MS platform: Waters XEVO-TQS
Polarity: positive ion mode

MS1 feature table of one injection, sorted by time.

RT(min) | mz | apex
2.98 | 370.924 | 1.1e7
3.00 | 180.535 | 1.4e7
3.00 | 415.414 | 1.1e7
3.02 | 181.047 | 2.2e7
3.02 | 262.672 | 1.4e7
3.02 | 393.073 | 1.3e7
3.02 | 145.131 | 1.2e7
3.04 | 180.727 | 1.9e7
3.04 | 263.056 | 1.5e7
3.04 | 393.137 | 1.2e7
3.04 | 415.030 | 1.2e7
3.06 | 180.983 | 2.1e7
3.06 | 262.992 | 1.8e7
3.06 | 181.239 | 1.8e7
3.06 | 262.800 | 1.7e7
3.06 | 262.864 | 1.7e7
3.06 | 331.555 | 1.3e7
3.06 | 780.717 | 1.3e7
3.06 | 485.700 | 1.3e7
3.06 | 778.477 | 1.1e7
3.08 | 181.111 | 2.4e7
3.08 | 180.919 | 2.3e7
3.08 | 180.855 | 2.0e7
3.08 | 778.605 | 1.4e7
3.08 | 181.303 | 1.4e7
3.08 | 263.184 | 1.3e7
3.08 | 415.158 | 1.2e7
3.09 | 139.497 | 2.2e7
3.09 | 140.329 | 2.2e7
3.09 | 180.663 | 1.7e7
3.09 | 263.120 | 1.6e7
3.09 | 262.928 | 1.5e7
3.09 | 570.003 | 1.3e7
3.11 | 181.175 | 2.1e7
3.11 | 180.791 | 1.8e7
3.13 | 388.720 | 1.4e7
3.20 | 834.162 | 2.8e7
3.20 | 834.098 | 2.8e7
3.20 | 761.131 | 2.6e7
3.20 | 834.226 | 2.5e7
3.20 | 686.883 | 2.2e7
3.20 | 834.354 | 2.1e7
3.20 | 834.290 | 2.1e7
3.20 | 834.482 | 2.0e7
3.20 | 757.291 | 1.9e7
3.20 | 834.546 | 1.8e7
3.20 | 761.835 | 1.7e7
3.20 | 762.027 | 1.6e7
3.20 | 402.035 | 1.5e7
3.22 | 760.747 | 2.8e7
3.22 | 831.410 | 2.8e7
3.22 | 760.811 | 2.8e7
3.22 | 760.875 | 2.7e7
3.22 | 761.003 | 2.7e7
3.22 | 761.067 | 2.7e7
3.22 | 761.195 | 2.3e7
3.22 | 834.418 | 2.1e7
3.22 | 761.259 | 2.0e7
3.22 | 761.323 | 1.9e7
3.22 | 402.227 | 1.8e7
3.22 | 834.802 | 1.7e7
3.22 | 402.099 | 1.7e7
3.22 | 834.738 | 1.6e7
3.22 | 834.610 | 1.6e7
3.22 | 762.091 | 1.6e7
3.22 | 834.674 | 1.6e7
3.22 | 541.902 | 1.6e7
3.22 | 542.542 | 1.6e7
3.22 | 761.771 | 1.5e7
3.22 | 761.707 | 1.5e7
3.22 | 761.643 | 1.5e7
3.22 | 834.866 | 1.5e7
3.22 | 326.498 | 1.5e7
3.22 | 762.219 | 1.4e7
3.24 | 611.161 | 2.9e7
3.24 | 760.683 | 2.8e7
3.24 | 760.939 | 2.7e7
3.24 | 686.435 | 2.7e7
3.24 | 611.865 | 2.6e7
3.24 | 686.499 | 2.4e7
3.24 | 686.563 | 2.3e7
3.24 | 687.075 | 2.1e7
3.24 | 686.755 | 2.1e7
3.24 | 687.203 | 2.0e7
3.24 | 687.267 | 2.0e7
3.24 | 831.346 | 1.9e7
3.24 | 536.013 | 1.9e7
3.24 | 535.821 | 1.9e7
3.24 | 761.451 | 1.8e7
3.24 | 761.387 | 1.8e7
3.24 | 612.377 | 1.7e7
3.24 | 401.907 | 1.6e7
3.24 | 761.515 | 1.5e7
3.24 | 761.899 | 1.5e7
3.24 | 535.565 | 1.5e7
3.24 | 687.907 | 1.3e7
3.26 | 610.969 | 2.9e7
3.26 | 610.521 | 2.9e7
3.26 | 610.649 | 2.8e7
3.26 | 610.777 | 2.8e7
3.26 | 610.713 | 2.7e7
3.26 | 611.929 | 2.4e7
3.26 | 686.819 | 2.4e7
3.26 | 611.993 | 2.4e7
3.26 | 611.801 | 2.4e7
3.26 | 611.353 | 2.3e7
3.26 | 609.433 | 2.3e7
3.26 | 686.947 | 2.3e7
3.26 | 611.737 | 2.3e7
3.26 | 686.627 | 2.3e7
3.26 | 612.121 | 2.2e7
3.26 | 611.609 | 2.2e7
3.26 | 687.011 | 2.1e7
3.26 | 535.949 | 2.1e7
3.26 | 612.185 | 2.1e7
3.26 | 535.885 | 2.0e7
3.26 | 536.077 | 1.9e7
3.26 | 687.331 | 1.8e7
3.26 | 535.757 | 1.7e7
3.26 | 761.579 | 1.5e7
3.26 | 542.670 | 1.4e7
3.26 | 687.395 | 1.4e7
3.26 | 761.963 | 1.4e7
3.26 | 401.971 | 1.3e7
3.28 | 610.841 | 2.8e7
3.28 | 686.371 | 2.8e7
3.28 | 611.225 | 2.4e7
3.28 | 686.691 | 2.4e7
3.28 | 611.673 | 2.3e7
3.28 | 611.289 | 2.1e7
3.28 | 612.249 | 2.0e7
3.28 | 536.141 | 2.0e7
3.28 | 535.501 | 1.6e7
3.28 | 349.223 | 1.4e7
3.29 | 612.057 | 2.4e7
3.29 | 611.417 | 2.1e7
3.29 | 611.545 | 2.1e7
3.29 | 611.481 | 1.9e7
3.29 | 535.693 | 1.8e7
3.29 | 612.313 | 1.8e7
3.29 | 683.298 | 1.5e7
3.29 | 612.441 | 1.4e7
3.31 | 610.585 | 2.6e7
3.31 | 535.629 | 1.7e7
3.31 | 536.205 | 1.7e7
3.33 | 687.139 | 2.0e7
3.33 | 485.700 | 1.5e7
3.33 | 305.692 | 1.5e7
3.33 | 326.177 | 1.5e7
3.33 | 460.543 | 1.4e7
3.46 | 799.855 | 1.3e7
3.46 | 799.727 | 1.2e7
3.46 | 799.791 | 1.2e7
3.46 | 800.175 | 1.2e7
3.48 | 570.707 | 1.1e7
3.51 | 760.875 | 1.1e7
3.53 | 326.561 | 1.0e7
3.53 | 129.125 | 9.9e6
3.57 | 831.922 | 1.2e7
3.57 | 393.073 | 1.1e7
3.57 | 128.805 | 1.0e7
3.57 | 392.945 | 9.8e6
3.60 | 799.535 | 1.3e7
3.60 | 326.498 | 1.2e7
3.62 | 415.094 | 1.2e7
3.62 | 348.775 | 1.2e7
3.62 | 415.158 | 1.1e7
3.62 | 326.049 | 1.0e7
3.66 | 516.682 | 1.2e7
3.68 | 388.720 | 1.2e7
3.68 | 686.947 | 1.0e7
3.68 | 393.201 | 1.0e7
3.69 | 349.351 | 1.2e7
3.69 | 401.907 | 1.1e7
3.69 | 800.047 | 9.8e6
3.75 | 180.471 | 1.0e7
3.77 | 760.875 | 1.1e7
3.79 | 799.919 | 1.2e7
3.79 | 570.067 | 1.0e7
3.80 | 144.555 | 1.1e7
3.82 | 799.599 | 1.3e7
3.82 | 799.791 | 9.9e6
3.84 | 800.047 | 9.4e6
3.86 | 799.983 | 1.3e7
3.86 | 542.094 | 1.3e7
3.86 | 268.626 | 1.2e7
3.86 | 401.971 | 1.0e7
3.86 | 334.820 | 9.3e6
3.90 | 831.986 | 9.5e6
3.91 | 305.692 | 1.2e7
3.91 | 687.011 | 1.0e7
3.95 | 344.614 | 1.1e7
4.00 | 349.031 | 1.4e7
4.00 | 799.855 | 1.3e7
4.00 | 760.747 | 1.3e7
4.00 | 362.858 | 1.1e7
4.02 | 683.362 | 1.2e7
4.02 | 686.947 | 1.1e7
4.04 | 760.939 | 1.1e7
4.06 | 414.902 | 1.2e7
4.08 | 761.067 | 1.1e7
4.10 | 144.875 | 1.6e7
4.11 | 144.683 | 1.5e7
4.13 | 181.367 | 1.7e7
4.13 | 760.555 | 1.1e7
4.15 | 263.120 | 2.7e7
4.15 | 262.608 | 2.5e7
4.15 | 144.939 | 1.8e7
4.15 | 145.195 | 1.4e7
4.15 | 570.515 | 1.3e7
4.15 | 348.775 | 1.3e7
4.15 | 348.839 | 1.2e7
4.15 | 345.254 | 1.2e7
4.15 | 570.643 | 1.1e7
4.15 | 799.535 | 1.1e7
4.15 | 144.555 | 1.1e7
4.17 | 128.677 | 2.5e7
4.17 | 262.544 | 2.3e7
4.17 | 129.189 | 2.2e7
4.17 | 263.248 | 2.1e7
4.17 | 344.934 | 1.9e7
4.17 | 344.678 | 1.9e7
4.17 | 344.806 | 1.7e7
4.17 | 269.138 | 1.7e7
4.17 | 344.486 | 1.7e7
4.17 | 344.614 | 1.6e7
4.17 | 344.550 | 1.6e7
4.17 | 345.190 | 1.5e7
4.17 | 268.754 | 1.5e7
4.17 | 269.202 | 1.4e7
4.17 | 356.585 | 1.4e7
4.17 | 357.097 | 1.1e7
4.17 | 570.259 | 1.1e7
4.19 | 262.800 | 2.8e7
4.19 | 128.805 | 2.7e7
4.19 | 128.741 | 2.7e7
4.19 | 129.061 | 2.7e7
4.19 | 129.125 | 2.6e7
4.19 | 128.997 | 2.5e7
4.19 | 268.498 | 2.0e7
4.19 | 344.998 | 1.9e7
4.19 | 268.562 | 1.8e7
4.19 | 268.626 | 1.8e7
4.19 | 344.870 | 1.8e7
4.19 | 345.062 | 1.8e7
4.19 | 268.946 | 1.7e7
4.19 | 269.074 | 1.7e7
4.19 | 268.690 | 1.6e7
4.19 | 145.131 | 1.5e7
4.19 | 345.126 | 1.5e7
4.19 | 356.969 | 1.3e7
4.19 | 359.082 | 1.2e7
4.19 | 357.033 | 1.2e7
4.19 | 356.649 | 1.2e7
4.19 | 570.131 | 1.1e7
4.20 | 262.672 | 2.8e7
4.20 | 262.992 | 2.8e7
4.20 | 263.184 | 2.7e7
4.20 | 128.869 | 2.7e7
4.20 | 128.613 | 2.2e7
4.20 | 268.882 | 1.9e7
4.20 | 262.480 | 1.9e7
4.20 | 344.742 | 1.8e7
4.20 | 128.549 | 1.7e7
4.20 | 268.818 | 1.7e7
4.20 | 144.811 | 1.6e7
4.20 | 269.010 | 1.6e7
4.20 | 144.747 | 1.5e7
4.20 | 262.416 | 1.4e7
4.20 | 263.312 | 1.4e7
4.20 | 128.485 | 1.3e7
4.20 | 179.382 | 1.2e7
4.20 | 344.422 | 1.2e7
4.20 | 349.287 | 1.1e7
4.22 | 181.303 | 2.9e7
4.22 | 180.535 | 2.4e7
4.22 | 145.067 | 1.8e7
4.22 | 348.967 | 1.5e7
4.22 | 129.253 | 1.5e7
4.22 | 144.619 | 1.4e7
4.22 | 358.313 | 1.2e7
4.24 | 145.003 | 1.7e7
4.24 | 348.903 | 1.3e7
4.24 | 239.754 | 1.1e7
4.26 | 349.351 | 1.3e7
4.30 | 460.608 | 1.3e7
4.31 | 326.369 | 1.2e7
4.31 | 610.329 | 1.1e7
4.33 | 140.393 | 1.6e7
4.33 | 799.727 | 1.2e7
4.33 | 760.875 | 1.1e7
4.33 | 487.877 | 1.1e7
4.35 | 760.939 | 1.2e7
4.35 | 542.030 | 1.2e7
4.37 | 570.195 | 1.3e7
4.39 | 799.663 | 1.3e7
4.39 | 570.579 | 1.2e7
4.39 | 799.599 | 1.1e7
4.41 | 761.195 | 1.2e7
4.41 | 761.131 | 1.1e7
4.41 | 686.691 | 1.1e7
4.41 | 158.063 | 9.2e6
4.42 | 610.265 | 1.2e7
4.42 | 402.291 | 1.2e7
4.42 | 334.756 | 1.2e7
4.44 | 542.222 | 1.3e7
4.44 | 683.362 | 1.1e7
4.46 | 542.286 | 1.4e7
4.48 | 609.561 | 1.1e7
4.50 | 800.111 | 1.1e7
4.51 | 401.971 | 1.2e7
4.51 | 326.498 | 1.1e7
4.53 | 534.221 | 1.0e7
4.55 | 402.035 | 1.3e7
4.55 | 402.227 | 1.3e7
4.55 | 542.606 | 1.2e7
4.55 | 144.555 | 1.1e7
4.57 | 129.061 | 1.5e7
4.57 | 326.241 | 1.0e7
4.59 | 128.677 | 1.4e7
4.59 | 760.811 | 1.2e7
4.59 | 460.608 | 1.2e7
4.59 | 268.562 | 1.1e7
4.61 | 262.736 | 1.7e7
4.61 | 262.928 | 1.6e7
4.61 | 570.259 | 1.2e7
4.61 | 800.623 | 1.1e7
4.61 | 263.248 | 1.0e7
4.62 | 263.056 | 1.8e7
4.62 | 263.184 | 1.4e7
4.64 | 542.094 | 1.3e7
4.64 | 760.747 | 1.2e7
4.64 | 359.146 | 1.1e7
4.66 | 263.120 | 1.6e7
4.66 | 128.997 | 1.5e7
4.66 | 129.189 | 1.2e7
4.66 | 348.903 | 1.1e7
4.66 | 326.177 | 1.0e7
4.68 | 128.869 | 1.6e7
4.68 | 128.933 | 1.6e7
4.68 | 262.672 | 1.6e7
4.68 | 129.125 | 1.5e7
4.68 | 128.805 | 1.5e7
4.70 | 402.419 | 1.1e7
4.71 | 262.608 | 1.3e7
4.71 | 761.003 | 1.2e7
4.71 | 128.549 | 1.1e7
4.73 | 128.741 | 1.4e7
4.73 | 262.480 | 1.2e7
4.73 | 326.369 | 1.1e7
4.75 | 144.619 | 1.3e7
4.79 | 401.971 | 1.1e7
4.82 | 799.983 | 1.3e7
4.82 | 570.259 | 1.1e7
4.82 | 542.606 | 1.1e7
4.84 | 250.637 | 1.2e7
4.84 | 570.451 | 1.2e7
4.84 | 349.159 | 1.1e7
4.86 | 460.031 | 1.3e7
4.88 | 570.195 | 1.2e7
4.90 | 348.967 | 1.1e7
4.90 | 800.175 | 1.1e7
4.93 | 388.656 | 1.2e7
4.93 | 357.161 | 1.1e7
4.95 | 161.777 | 1.2e7
4.95 | 460.543 | 1.1e7
4.95 | 760.747 | 1.1e7
4.95 | 348.839 | 9.9e6
4.97 | 161.841 | 1.2e7
5.01 | 542.158 | 1.3e7
5.01 | 460.352 | 1.2e7
5.01 | 516.682 | 1.1e7
5.02 | 362.794 | 1.5e7
5.02 | 800.111 | 1.3e7
5.02 | 356.393 | 1.2e7
5.04 | 460.095 | 1.2e7
5.04 | 686.435 | 1.1e7
5.04 | 622.234 | 1.0e7
5.06 | 534.093 | 1.1e7
5.08 | 609.625 | 1.4e7
5.10 | 799.151 | 1.6e7
5.10 | 798.319 | 1.2e7
5.12 | 487.877 | 1.3e7
5.12 | 799.983 | 1.2e7
5.12 | 326.433 | 9.8e6
5.13 | 800.047 | 1.2e7
5.17 | 179.382 | 1.4e7
5.17 | 362.794 | 1.3e7
5.17 | 326.561 | 1.1e7
5.19 | 356.457 | 1.5e7
5.19 | 710.182 | 1.2e7
5.21 | 161.841 | 1.3e7
5.22 | 710.118 | 1.1e7
5.22 | 305.692 | 1.1e7
5.26 | 751.082 | 1.1e7
5.28 | 542.286 | 1.3e7
5.28 | 800.111 | 1.2e7
5.28 | 349.095 | 1.1e7
5.30 | 445.949 | 1.1e7
5.32 | 542.542 | 1.3e7
